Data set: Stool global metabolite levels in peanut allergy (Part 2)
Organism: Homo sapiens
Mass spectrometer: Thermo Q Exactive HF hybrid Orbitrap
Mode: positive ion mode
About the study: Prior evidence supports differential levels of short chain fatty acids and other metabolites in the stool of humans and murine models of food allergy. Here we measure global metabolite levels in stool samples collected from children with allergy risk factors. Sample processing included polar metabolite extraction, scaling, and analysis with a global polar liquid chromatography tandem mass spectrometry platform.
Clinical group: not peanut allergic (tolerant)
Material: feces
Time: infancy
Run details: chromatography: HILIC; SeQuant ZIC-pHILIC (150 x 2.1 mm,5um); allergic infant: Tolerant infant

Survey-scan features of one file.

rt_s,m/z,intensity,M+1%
756,276.120,1.2e5,10
756,221.166,1.1e5,-
756,707.225,9.8e4,39
756,132.066,8.8e4,-
756,185.056,8.7e4,-
757,157.081,1.6e5,-
757,296.096,1.3e5,-
757,175.072,1.0e5,-
759,231.098,3.9e5,6
759,315.157,1.8e5,13
759,296.099,1.5e5,-
760,127.069,3.8e5,-
760,144.066,8.7e4,-
761,146.082,2.1e5,-
763,212.177,1.6e5,-
764,148.072,1.9e5,-
764,232.130,1.8e5,-
765,245.075,5.8e5,5
765,165.089,1.4e5,-
765,166.087,9.3e4,-
767,232.129,1.6e5,15
768,114.067,2.0e5,-
768,104.052,1.5e5,-
768,129.067,1.2e5,-
768,104.091,1.1e5,-
769,158.154,3.1e5,5
769,202.070,9.4e4,-
773,74.061,2.5e5,-
775,221.077,2.2e5,-
775,249.044,1.0e5,14
775,241.032,9.0e4,-
776,84.056,5.0e5,-
776,146.082,1.7e5,-
776,241.030,9.2e4,-
777,261.109,3.6e5,8
777,146.981,2.6e5,-
779,132.077,2.2e5,-
779,249.047,1.0e5,16
779,353.136,9.4e4,-
780,262.150,2.6e5,7
780,428.175,2.0e5,20
780,224.114,1.1e5,11
780,248.089,1.0e5,11
781,262.152,2.4e5,8
781,428.178,2.3e5,17
782,248.087,1.4e5,8
782,288.128,1.1e5,-
784,288.130,1.1e5,-
786,522.206,2.3e5,-
786,218.150,1.1e5,-
786,204.135,1.0e5,-
793,262.141,1.3e5,14
794,233.113,1.5e5,-
794,169.098,9.8e4,-
796,128.954,5.1e5,-
796,262.139,1.3e5,-
798,308.169,1.2e5,13
798,233.114,1.1e5,-
800,146.981,2.8e5,-
800,308.172,1.1e5,18
800,144.102,1.0e5,-
802,191.067,6.8e5,-
802,178.059,1.4e5,-
807,522.204,4.6e5,13
807,266.070,9.4e4,-
808,276.155,2.7e5,8
808,147.113,1.9e5,-
810,219.134,6.1e5,4
810,214.091,2.5e5,6
810,383.114,1.6e5,16
810,383.117,1.6e5,17
810,161.129,9.1e4,-
811,105.043,2.5e5,-
811,204.135,1.0e5,-
813,204.134,8.7e4,-
816,178.144,1.7e5,-
818,265.156,9.9e4,21
818,180.160,9.4e4,-
818,198.966,9.0e4,-
819,143.118,2.1e5,-
819,132.077,1.1e5,-
819,193.096,9.0e4,-
819,528.165,8.8e4,32
820,236.185,2.1e5,-
824,240.086,2.1e5,12
824,265.153,9.8e4,21
825,169.098,1.0e5,-
825,341.145,9.1e4,15
825,158.129,8.9e4,-
826,240.087,3.0e5,8
826,288.165,9.9e4,18
828,374.131,9.5e4,18
828,341.142,8.8e4,-
829,288.168,9.2e4,20
830,146.082,1.2e5,-
832,164.067,3.0e5,7
832,374.128,1.3e5,-
833,236.184,1.7e5,-
833,158.130,1.0e5,-
834,365.106,2.7e5,-
834,97.992,1.7e5,-
834,180.045,1.6e5,-
834,166.087,8.8e4,-
842,349.135,4.7e5,7
842,171.150,2.3e5,-
844,349.136,3.7e5,8
848,236.184,1.8e5,-
848,338.174,1.5e5,14
854,205.119,1.0e5,-
856,132.077,9.4e4,-
857,168.947,1.7e5,-
857,137.984,1.4e5,7
858,236.184,2.0e5,-
861,132.077,9.5e4,-
864,278.068,1.9e5,6
864,234.109,1.2e5,-
865,278.070,1.5e5,8
865,161.129,9.5e4,-
866,236.184,1.7e5,-
866,234.108,8.7e4,-
869,238.038,3.6e5,4
870,103.124,2.7e5,-
875,337.173,1.3e5,-
876,152.129,3.4e5,-
876,163.133,3.2e5,-
876,191.103,1.9e5,-
876,246.182,1.7e5,-
878,226.155,2.7e5,10
879,226.156,2.7e5,10
880,123.041,2.4e5,-
882,97.992,2.1e5,-
882,236.184,2.1e5,-
887,309.166,3.0e5,-
887,270.057,2.1e5,7
888,270.059,4.4e5,4
888,309.164,2.3e5,-
888,164.921,1.8e5,-
890,120.066,1.4e5,-
890,277.102,9.6e4,12
890,145.102,9.4e4,-
891,145.165,1.3e5,-
891,321.091,9.2e4,-
892,321.094,9.7e4,-
895,240.071,2.2e5,-
898,133.028,4.0e5,-
898,240.072,2.7e5,6
898,145.103,1.6e5,-
898,248.023,1.4e5,-
898,252.978,1.3e5,-
899,214.091,3.1e5,-
899,137.984,3.1e5,-
899,145.166,1.6e5,-
899,248.021,1.3e5,-
899,101.108,1.1e5,-
899,142.123,9.9e4,-
899,252.976,9.0e4,-
901,145.102,1.7e5,-
904,142.939,6.4e5,-
904,257.931,9.4e4,-
904,262.887,9.2e4,-
905,86.097,5.6e5,-
905,146.981,3.6e5,4
905,146.131,1.8e5,-
905,210.061,1.4e5,-
905,262.889,1.2e5,-
905,132.066,1.1e5,-
905,183.966,1.1e5,-
908,74.061,2.2e5,-
908,145.102,1.8e5,8
909,215.016,5.6e5,3
909,541.140,9.3e4,21
910,375.055,1.4e5,13
910,145.165,1.4e5,-
910,337.173,1.0e5,14
910,337.170,1.0e5,15
912,164.921,1.9e5,-
913,370.099,3.5e5,10
913,375.052,1.4e5,13
916,370.097,3.4e5,10
916,145.166,8.7e4,-
917,72.045,2.6e5,-
917,214.092,1.5e5,-
918,103.124,2.2e5,-
918,180.045,1.2e5,-
920,152.129,2.4e5,6
920,159.150,1.2e5,-
922,375.223,6.4e5,10
922,188.618,4.0e5,-
922,213.099,3.6e5,-
922,74.061,2.7e5,-
923,97.992,2.4e5,-
923,104.088,1.8e5,-
923,104.126,1.5e5,-
925,168.946,1.2e5,-
928,104.089,3.7e5,-
929,104.126,2.4e5,-
929,126.103,2.4e5,-
929,171.150,1.4e5,-
929,159.150,1.2e5,-
929,180.045,1.1e5,-
